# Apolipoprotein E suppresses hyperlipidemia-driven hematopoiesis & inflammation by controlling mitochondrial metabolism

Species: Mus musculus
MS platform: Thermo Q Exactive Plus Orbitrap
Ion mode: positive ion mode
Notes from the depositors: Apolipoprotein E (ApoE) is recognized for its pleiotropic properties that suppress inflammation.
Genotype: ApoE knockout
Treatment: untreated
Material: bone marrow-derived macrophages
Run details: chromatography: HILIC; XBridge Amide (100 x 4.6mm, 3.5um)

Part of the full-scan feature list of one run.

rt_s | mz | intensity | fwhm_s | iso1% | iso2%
778 | 244.9540 | 5.9e4 | 26 | - | -
778 | 426.9873 | 5.6e4 | 21 | - | -
778 | 300.9460 | 5.3e4 | 31 | - | -
778 | 469.3284 | 3.8e4 | 111 | - | -
778 | 104.0084 | 3.3e4 | 43 | - | -
778 | 249.0016 | 3.3e4 | 17 | - | -
778 | 115.0632 | 2.7e4 | 17 | - | -
778 | 207.0782 | 2.7e4 | 9 | - | -
778 | 212.1281 | 2.6e4 | 19 | - | -
779 | 262.9819 | 3.6e5 | 63 | 6 | -
779 | 62.9820 | 2.0e5 | 35 | - | -
779 | 142.9481 | 2.0e5 | 31 | - | -
779 | 241.0313 | 8.9e4 | 19 | - | -
779 | 238.0380 | 6.8e4 | 9 | - | -
779 | 105.0391 | 6.7e4 | 54 | - | -
779 | 292.9596 | 5.8e4 | 21 | - | -
779 | 202.9436 | 3.8e4 | 14 | - | -
779 | 105.0471 | 2.7e4 | 14 | - | -
779 | 146.0247 | 2.6e4 | 17 | - | -
779 | 158.0124 | 2.5e4 | 14 | - | -
781 | 96.9218 | 3.2e5 | 111 | - | -
781 | 98.9188 | 8.7e4 | 41 | - | -
781 | 123.9715 | 4.8e4 | 89 | - | -
781 | 178.9249 | 3.4e4 | 16 | - | -
781 | 388.1831 | 3.1e4 | 116 | - | -
781 | 114.8928 | 3.0e4 | 10 | - | -
781 | 267.0062 | 3.0e4 | 61 | - | -
781 | 283.0187 | 2.6e4 | 14 | - | -
783 | 439.1555 | 3.9e4 | 7 | - | -
783 | 749.2783 | 3.8e4 | 16 | - | -
783 | 211.2732 | 3.6e4 | 108 | - | -
785 | 653.1310 | 3.8e4 | 9 | - | -
785 | 498.2189 | 2.6e4 | 9 | - | -
786 | 631.1481 | 1.1e5 | 9 | - | -
788 | 243.9490 | 1.0e5 | 33 | - | -
788 | 397.1021 | 9.3e4 | 10 | - | -
788 | 364.0650 | 6.2e4 | 17 | - | -
788 | 353.0620 | 4.9e4 | 16 | - | -
788 | 166.0127 | 4.8e4 | 29 | - | -
788 | 297.0609 | 4.8e4 | 14 | - | -
788 | 289.9751 | 4.2e4 | 26 | - | -
788 | 124.9375 | 4.2e4 | 26 | - | -
788 | 265.9309 | 3.9e4 | 31 | - | -
788 | 245.9989 | 3.2e4 | 24 | - | -
788 | 319.0427 | 3.2e4 | 14 | - | -
788 | 406.9497 | 3.0e4 | 10 | - | -
788 | 343.9788 | 2.7e4 | 17 | - | -
790 | 305.0273 | 8.0e5 | 16 | 4 | -
790 | 201.9642 | 7.9e5 | 26 | - | -
790 | 179.9823 | 7.6e5 | 23 | - | -
790 | 428.0364 | 6.8e5 | 35 | 12 | -
790 | 207.9722 | 3.7e5 | 26 | - | -
790 | 142.0205 | 2.4e5 | 14 | - | -
790 | 142.0321 | 1.9e5 | 21 | - | -
790 | 450.0184 | 1.9e5 | 33 | - | -
790 | 348.9908 | 1.5e5 | 19 | - | -
790 | 227.0167 | 1.4e5 | 19 | - | -
790 | 281.0209 | 1.2e5 | 26 | - | -
790 | 446.0463 | 1.1e5 | 10 | - | -
790 | 342.9830 | 1.0e5 | 17 | - | -
790 | 590.0890 | 1.0e5 | 10 | - | -
790 | 142.0187 | 9.5e4 | 10 | - | -
790 | 468.0282 | 8.1e4 | 9 | - | -
790 | 364.9649 | 7.8e4 | 17 | - | -
790 | 267.9934 | 7.3e4 | 19 | - | -
790 | 181.9804 | 5.6e4 | 19 | - | -
790 | 303.0029 | 5.3e4 | 23 | - | -
790 | 203.9623 | 5.2e4 | 28 | - | -
790 | 305.9487 | 5.1e4 | 23 | - | -
790 | 472.0003 | 5.0e4 | 35 | - | -
790 | 142.0356 | 4.8e4 | 23 | - | -
790 | 245.9460 | 4.4e4 | 33 | - | -
790 | 437.2354 | 4.4e4 | 69 | - | -
790 | 261.9768 | 4.3e4 | 26 | - | -
790 | 142.0458 | 4.1e4 | 10 | - | -
790 | 287.0253 | 3.8e4 | 19 | - | -
790 | 220.0037 | 3.0e4 | 14 | - | -
790 | 375.0436 | 2.9e4 | 10 | - | -
790 | 290.1053 | 2.9e4 | 23 | - | -
790 | 147.0845 | 2.9e4 | 116 | - | -
792 | 327.0091 | 3.7e5 | 17 | - | -
792 | 223.9461 | 1.9e5 | 33 | - | -
792 | 142.0334 | 1.6e5 | 10 | - | -
792 | 424.0641 | 1.3e5 | 10 | - | -
792 | 321.0010 | 8.8e4 | 17 | - | -
792 | 143.0237 | 8.6e4 | 21 | - | -
792 | 217.9382 | 8.0e4 | 33 | - | -
792 | 265.0435 | 7.9e4 | 31 | - | -
792 | 283.9671 | 7.4e4 | 26 | - | -
792 | 569.0551 | 6.2e4 | 12 | - | -
792 | 490.0102 | 5.3e4 | 12 | - | -
792 | 262.0264 | 4.1e4 | 23 | - | -
792 | 465.9925 | 3.8e4 | 40 | - | -
792 | 591.0370 | 3.6e4 | 12 | - | -
792 | 278.0636 | 3.2e4 | 19 | - | -
792 | 142.0072 | 3.1e4 | 14 | - | -
793 | 142.0210 | 2.1e5 | 17 | - | -
793 | 192.0502 | 2.0e5 | 10 | - | -
793 | 162.1125 | 3.9e4 | 64 | - | -
793 | 400.1447 | 3.1e4 | 7 | - | -
793 | 281.9047 | 2.7e4 | 19 | - | -
797 | 104.9961 | 4.4e4 | 42 | - | -
799 | 277.1033 | 9.1e4 | 14 | - | -
800 | 118.0863 | 1.1e6 | 103 | - | -
800 | 165.0136 | 9.9e4 | 61 | - | -
800 | 133.1336 | 6.9e4 | 28 | - | -
800 | 261.0372 | 6.7e4 | 14 | - | -
800 | 337.1715 | 6.3e4 | 54 | - | -
800 | 259.9229 | 6.1e4 | 35 | - | -
800 | 283.0192 | 4.7e4 | 17 | - | -
800 | 239.9200 | 3.5e4 | 35 | - | -
800 | 249.0016 | 2.7e4 | 33 | - | -
802 | 164.1282 | 2.8e4 | 50 | - | -
802 | 103.0867 | 2.5e4 | 19 | - | -
804 | 198.0275 | 1.8e5 | 12 | - | -
806 | 220.0095 | 4.4e4 | 9 | - | -
806 | 223.0746 | 3.2e4 | 16 | - | -
806 | 303.0475 | 2.5e4 | 12 | - | -
807 | 340.0807 | 9.6e4 | 9 | - | -
807 | 171.1857 | 5.1e4 | 47 | - | -
807 | 219.1339 | 5.0e4 | 12 | - | -
807 | 225.1332 | 2.8e4 | 19 | - | -
809 | 263.0875 | 3.9e5 | 10 | 9 | -
809 | 285.0692 | 7.9e4 | 10 | - | -
809 | 323.0023 | 2.8e4 | 28 | - | -
809 | 119.0602 | 2.7e4 | 17 | - | -
812 | 174.1319 | 2.6e4 | 83 | - | -
814 | 326.0609 | 1.1e5 | 16 | - | -
814 | 348.0427 | 3.0e4 | 7 | - | -
816 | 249.0717 | 8.4e5 | 12 | 8 | -
816 | 304.0790 | 4.4e5 | 17 | 10 | -
816 | 298.1371 | 2.5e5 | 12 | 16 | -
816 | 236.9981 | 1.8e5 | 19 | - | -
816 | 271.0537 | 1.2e5 | 10 | - | -
816 | 338.0761 | 1.1e5 | 12 | - | -
816 | 314.1111 | 5.8e4 | 10 | - | -
816 | 293.0354 | 5.6e4 | 10 | - | -
816 | 331.0068 | 5.5e4 | 24 | - | -
816 | 316.0513 | 5.4e4 | 24 | - | -
816 | 320.1188 | 5.1e4 | 12 | - | -
816 | 205.1183 | 4.5e4 | 9 | - | -
816 | 186.0162 | 4.3e4 | 17 | - | -
816 | 287.0269 | 3.8e4 | 9 | - | -
816 | 258.9801 | 3.5e4 | 19 | - | -
816 | 274.9538 | 3.3e4 | 17 | - | -
816 | 218.1081 | 2.8e4 | 19 | - | -
816 | 233.0785 | 2.6e4 | 28 | - | -
816 | 280.1210 | 2.5e4 | 23 | - | -
818 | 252.9721 | 8.5e4 | 21 | - | -
818 | 399.1441 | 8.5e4 | 23 | - | -
818 | 291.1298 | 6.4e4 | 10 | - | -
818 | 297.0065 | 4.6e4 | 16 | - | -
821 | 199.1441 | 3.3e4 | 10 | - | -
823 | 422.0359 | 8.4e4 | 31 | - | -
823 | 426.9894 | 3.8e4 | 30 | - | -
825 | 278.0634 | 1.2e5 | 14 | - | -
825 | 283.0188 | 7.4e4 | 14 | - | -
825 | 532.1869 | 4.6e4 | 9 | - | -
826 | 261.0369 | 7.0e4 | 14 | - | -
826 | 305.0007 | 3.1e4 | 9 | - | -
830 | 184.0643 | 1.1e5 | 9 | - | -
830 | 612.1265 | 8.8e4 | 12 | - | -
830 | 184.0619 | 4.9e4 | 28 | - | -
832 | 184.0802 | 7.7e4 | 19 | - | -
832 | 242.9546 | 4.5e4 | 9 | - | -
832 | 344.1132 | 3.3e4 | 68 | - | -
832 | 214.0895 | 2.6e4 | 12 | - | -
832 | 200.1644 | 2.6e4 | 66 | - | -
833 | 228.0372 | 2.1e5 | 16 | - | -
833 | 184.0650 | 1.5e5 | 19 | - | -
833 | 325.0922 | 1.2e5 | 16 | - | -
833 | 347.0742 | 9.0e4 | 19 | - | -
833 | 184.0843 | 6.0e4 | 17 | - | -
833 | 284.0324 | 4.6e4 | 19 | - | -
833 | 369.0560 | 4.5e4 | 16 | - | -
833 | 285.9958 | 3.9e4 | 17 | - | -
833 | 266.0109 | 3.8e4 | 17 | - | -
833 | 282.0414 | 3.7e4 | 12 | - | -
833 | 75.0634 | 2.7e4 | 19 | - | -
835 | 222.0292 | 9.5e5 | 17 | 5 | 7
835 | 264.0139 | 1.0e5 | 23 | - | -
835 | 367.1390 | 8.9e4 | 16 | - | -
835 | 185.0708 | 6.4e4 | 16 | - | -
835 | 389.1212 | 4.5e4 | 12 | - | -
835 | 105.0394 | 4.2e4 | 40 | - | -
835 | 142.0219 | 2.9e4 | 31 | - | -
835 | 206.0654 | 2.9e4 | 7 | - | -
837 | 288.0583 | 1.5e5 | 17 | - | -
837 | 244.0112 | 9.9e4 | 19 | - | -
837 | 606.0842 | 6.5e4 | 9 | - | -
837 | 279.9877 | 5.0e4 | 23 | - | -
837 | 304.0320 | 5.0e4 | 19 | - | -
837 | 323.0678 | 4.9e4 | 17 | - | -
837 | 326.0137 | 3.1e4 | 19 | - | -
837 | 301.9697 | 2.7e4 | 7 | - | -
837 | 239.9775 | 2.7e4 | 31 | - | -
839 | 310.0402 | 4.6e4 | 17 | - | -
839 | 262.1468 | 2.8e4 | 19 | - | -
839 | 104.9959 | 2.7e4 | 17 | - | -
839 | 294.1548 | 2.6e4 | 71 | - | -
842 | 290.1462 | 8.4e4 | 14 | - | -
842 | 187.1076 | 2.8e4 | 59 | - | -
844 | 260.2221 | 2.5e4 | 16 | - | -
847 | 599.1861 | 3.2e5 | 12 | 25 | -
847 | 621.1674 | 8.3e4 | 12 | - | -
849 | 132.0656 | 2.5e4 | 19 | - | -
849 | 346.0716 | 2.5e4 | 19 | - | -
853 | 149.1285 | 5.8e5 | 16 | 5 | -
853 | 262.1398 | 7.1e4 | 16 | - | -
856 | 427.0949 | 1.1e6 | 10 | 13 | 8
856 | 449.0771 | 1.7e5 | 12 | - | -
856 | 598.0679 | 1.4e5 | 9 | - | -
856 | 471.0590 | 5.4e4 | 11 | - | -
856 | 465.0518 | 5.3e4 | 12 | - | -
856 | 483.0145 | 5.1e4 | 11 | - | -
856 | 603.0231 | 4.4e4 | 7 | - | -
861 | 404.0250 | 3.9e4 | 35 | - | -
861 | 319.1607 | 3.2e4 | 9 | - | -
861 | 260.1606 | 2.7e4 | 49 | - | -
863 | 114.8928 | 3.8e4 | 88 | - | -
865 | 375.2235 | 5.0e4 | 9 | - | -
868 | 175.1189 | 8.0e5 | 5 | - | -
872 | 189.1346 | 1.6e5 | 22 | - | -
872 | 162.1125 | 2.8e4 | 40 | - | -
873 | 242.6420 | 8.9e4 | 14 | - | -
873 | 444.0312 | 5.8e4 | 29 | - | -
873 | 484.2761 | 4.6e4 | 10 | - | -
875 | 175.1083 | 1.3e5 | 12 | - | -
875 | 205.1547 | 7.0e4 | 55 | - | -
875 | 244.1908 | 3.2e4 | 54 | - | -
877 | 551.9682 | 1.5e5 | 21 | - | -
877 | 586.9762 | 6.1e4 | 17 | - | -
877 | 589.0088 | 5.6e4 | 14 | - | -
877 | 263.0316 | 4.6e4 | 29 | - | -
877 | 207.0810 | 3.4e4 | 22 | - | -
877 | 189.0577 | 3.2e4 | 52 | - | -
877 | 615.1795 | 3.2e4 | 7 | - | -
877 | 268.1631 | 3.2e4 | 14 | - | -
877 | 185.1649 | 2.6e4 | 26 | - | -
879 | 529.9858 | 7.7e5 | 21 | 12 | -
879 | 133.0972 | 5.9e5 | 38 | 6 | -
879 | 570.9984 | 2.8e5 | 14 | 30 | 21
879 | 545.9593 | 2.7e5 | 21 | 12 | -
879 | 206.0274 | 2.6e5 | 135 | - | -
879 | 175.1093 | 1.8e5 | 21 | - | -
879 | 558.1592 | 1.7e5 | 12 | 21 | -
879 | 199.9990 | 1.3e5 | 62 | - | -
879 | 567.9399 | 9.4e4 | 22 | - | -
879 | 589.9922 | 6.4e4 | 15 | - | -
879 | 546.9990 | 5.4e4 | 14 | - | -
879 | 260.1855 | 4.6e4 | 10 | - | -
879 | 226.0728 | 4.6e4 | 29 | - | -
879 | 589.9224 | 4.4e4 | 15 | - | -
879 | 153.0902 | 3.8e4 | 132 | - | -
879 | 649.0210 | 3.7e4 | 14 | - | -
879 | 287.0919 | 3.5e4 | 21 | - | -
879 | 105.0459 | 3.3e4 | 10 | - | -
879 | 580.1409 | 3.1e4 | 9 | - | -
879 | 136.0757 | 3.0e4 | 62 | - | -
879 | 132.1213 | 3.0e4 | 52 | - | -
879 | 117.1135 | 2.8e4 | 96 | - | -
879 | 151.0866 | 2.8e4 | 87 | - | -
879 | 200.0426 | 2.7e4 | 31 | - | -
880 | 246.1812 | 1.0e6 | 15 | 12 | -
880 | 525.0294 | 5.2e5 | 19 | 15 | -
880 | 175.1258 | 1.9e5 | 12 | - | -
880 | 199.0012 | 1.6e5 | 189 | - | -
880 | 682.1128 | 7.0e4 | 17 | - | -
880 | 282.1788 | 5.3e4 | 14 | - | -
880 | 214.6469 | 4.5e4 | 15 | - | -
880 | 196.0038 | 4.4e4 | 31 | - | -
880 | 196.9524 | 4.2e4 | 64 | - | -
880 | 425.0442 | 4.0e4 | 27 | - | -
880 | 344.3154 | 3.3e4 | 69 | - | -
880 | 302.3052 | 3.3e4 | 45 | - | -
880 | 393.2857 | 2.9e4 | 49 | - | -
880 | 508.0415 | 2.8e4 | 9 | - | -
880 | 405.2604 | 2.7e4 | 17 | - | -
882 | 197.1009 | 8.4e5 | 21 | 7 | -
882 | 357.2493 | 7.2e5 | 22 | 19 | -
882 | 213.0747 | 2.4e5 | 22 | - | -
882 | 744.0816 | 2.0e5 | 10 | 27 | -
882 | 261.1941 | 7.0e4 | 10 | - | -
882 | 218.1862 | 5.1e4 | 41 | - | -
882 | 352.1618 | 4.4e4 | 26 | - | -
882 | 208.0249 | 3.7e4 | 35 | - | -
882 | 226.0855 | 3.3e4 | 80 | - | -
882 | 432.1793 | 3.2e4 | 61 | - | -
882 | 207.1240 | 3.0e4 | 35 | - | -
882 | 167.0552 | 2.7e4 | 14 | - | -
882 | 132.0769 | 2.6e4 | 45 | - | -
882 | 183.1129 | 2.6e4 | 22 | - | -
884 | 219.0829 | 9.9e4 | 19 | - | -
884 | 179.1283 | 7.5e4 | 22 | - | -
884 | 640.0434 | 4.8e4 | 7 | - | -
884 | 314.1133 | 4.0e4 | 9 | - | -
884 | 87.0917 | 3.6e4 | 66 | - | -
884 | 175.1340 | 3.6e4 | 27 | - | -
884 | 260.2218 | 3.4e4 | 38 | - | -
884 | 142.0344 | 3.0e4 | 26 | - | -
884 | 207.0285 | 2.8e4 | 17 | - | -
884 | 186.0431 | 2.7e4 | 21 | - | -
885 | 141.1023 | 3.3e4 | 128 | - | -
887 | 235.0569 | 6.2e4 | 19 | - | -
891 | 348.0697 | 2.6e4 | 15 | - | -
892 | 556.1368 | 9.8e4 | 9 | - | -
892 | 189.1507 | 3.7e4 | 12 | - | -
894 | 147.1057 | 8.9e4 | 19 | - | -
894 | 189.1562 | 7.3e4 | 12 | - | -
894 | 288.1319 | 3.4e4 | 20 | - | -
894 | 175.2035 | 3.2e4 | 24 | - | -
894 | 147.0845 | 3.1e4 | 154 | - | -
896 | 176.1164 | 5.3e5 | 29 | - | -
896 | 130.0974 | 1.4e5 | 29 | - | -
896 | 158.0925 | 1.2e5 | 29 | - | -
896 | 673.0967 | 9.0e4 | 15 | - | -
896 | 654.1073 | 7.6e4 | 20 | - | -
896 | 119.1180 | 4.7e4 | 22 | - | -
896 | 130.0813 | 4.1e4 | 20 | - | -
896 | 180.0632 | 3.3e4 | 90 | - | -
896 | 457.1612 | 3.0e4 | 19 | - | -
896 | 310.1138 | 2.8e4 | 68 | - | -
896 | 332.0558 | 2.8e4 | 12 | - | -
896 | 368.1840 | 2.8e4 | 9 | - | -
897 | 635.1404 | 8.8e5 | 12 | 27 | 9
897 | 129.1023 | 5.7e5 | 34 | 7 | -
897 | 651.1137 | 3.1e5 | 12 | 27 | 19
897 | 175.1127 | 3.1e5 | 10 | - | -
897 | 375.0980 | 2.6e5 | 15 | 17 | -
897 | 402.0977 | 1.5e5 | 15 | - | -
897 | 669.0779 | 9.8e4 | 12 | 32 | 47
897 | 446.1353 | 8.0e4 | 15 | - | -
897 | 252.1441 | 6.1e4 | 21 | - | -
897 | 346.0714 | 5.5e4 | 15 | - | -
897 | 695.0765 | 5.4e4 | 15 | - | -
897 | 679.1031 | 5.3e4 | 12 | - | -
897 | 190.1563 | 3.2e4 | 15 | - | -
897 | 210.0737 | 3.1e4 | 10 | - | -
897 | 225.1345 | 3.0e4 | 78 | - | -
897 | 225.0984 | 2.6e4 | 10 | - | -
899 | 175.1311 | 5.4e4 | 36 | - | -
899 | 466.2323 | 3.4e4 | 10 | - | -
899 | 162.1124 | 2.8e4 | 42 | - | -
901 | 144.1020 | 5.4e5 | 19 | 7 | -
901 | 84.0808 | 2.7e5 | 29 | - | -
901 | 369.2493 | 2.3e5 | 15 | 21 | -
901 | 148.1099 | 2.0e5 | 20 | - | -
901 | 147.1068 | 1.7e5 | 19 | - | -
901 | 68.1268 | 1.7e5 | 12 | - | -
901 | 657.1226 | 1.6e5 | 14 | 25 | -
901 | 307.0830 | 9.9e4 | 10 | - | -
901 | 360.0873 | 3.7e4 | 14 | - | -
901 | 149.0822 | 3.5e4 | 144 | - | -
901 | 284.2331 | 3.2e4 | 17 | - | -
901 | 321.1306 | 3.2e4 | 34 | - | -
901 | 147.0922 | 3.2e4 | 29 | - | -
901 | 162.1257 | 3.1e4 | 15 | - | -
902 | 147.1081 | 1.6e5 | 17 | - | -
902 | 130.0823 | 4.5e4 | 17 | - | -
902 | 132.0656 | 3.0e4 | 148 | - | -
904 | 337.8990 | 6.9e4 | 10 | - | -
906 | 191.0767 | 1.8e5 | 31 | - | -
906 | 147.1193 | 1.2e5 | 17 | - | -
906 | 229.1032 | 8.3e4 | 27 | - | -
906 | 354.9252 | 6.3e4 | 12 | - | -
906 | 245.0808 | 6.2e4 | 31 | - | -
906 | 286.1074 | 6.0e4 | 26 | - | -
906 | 207.0506 | 5.6e4 | 36 | - | -
906 | 147.1040 | 4.1e4 | 26 | - | -
906 | 282.0931 | 3.2e4 | 29 | - | -
906 | 272.0948 | 2.8e4 | 14 | - | -
906 | 358.3677 | 2.7e4 | 62 | - | -
906 | 407.1839 | 2.5e4 | 17 | - | -
906 | 251.0853 | 2.5e4 | 10 | - | -
908 | 118.0863 | 1.1e6 | 141 | - | -
908 | 183.1100 | 5.2e4 | 12 | - | -
908 | 147.1215 | 5.1e4 | 21 | - | -
908 | 567.9401 | 3.0e4 | 24 | - | -
908 | 169.0962 | 2.7e4 | 15 | - | -
909 | 265.0093 | 3.2e4 | 28 | - | -
909 | 199.0843 | 2.9e4 | 12 | - | -
909 | 267.0063 | 2.7e4 | 31 | - | -
911 | 147.0222 | 2.6e4 | 51 | - | -
916 | 775.2096 | 1.5e5 | 11 | 34 | -
918 | 502.0023 | 5.9e5 | 16 | 11 | -
918 | 506.9580 | 1.4e5 | 16 | - | -
918 | 528.9405 | 3.0e4 | 11 | - | -
918 | 98.9749 | 2.5e4 | 12 | - | -
918 | 136.0758 | 2.5e4 | 59 | - | -
920 | 484.9754 | 1.3e5 | 14 | - | -
920 | 522.9317 | 5.7e4 | 18 | - | -
920 | 544.9146 | 2.7e4 | 12 | - | -
922 | 352.1240 | 3.0e4 | 12 | - | -
922 | 348.0698 | 2.5e4 | 35 | - | -
925 | 393.2856 | 2.7e4 | 81 | - | -
925 | 126.0662 | 2.6e4 | 21 | - | -
927 | 309.1655 | 3.0e5 | 25 | - | -
930 | 331.1475 | 2.6e4 | 12 | - | -
941 | 175.1441 | 6.7e5 | 21 | 9 | -
941 | 180.9039 | 2.7e4 | 197 | - | -
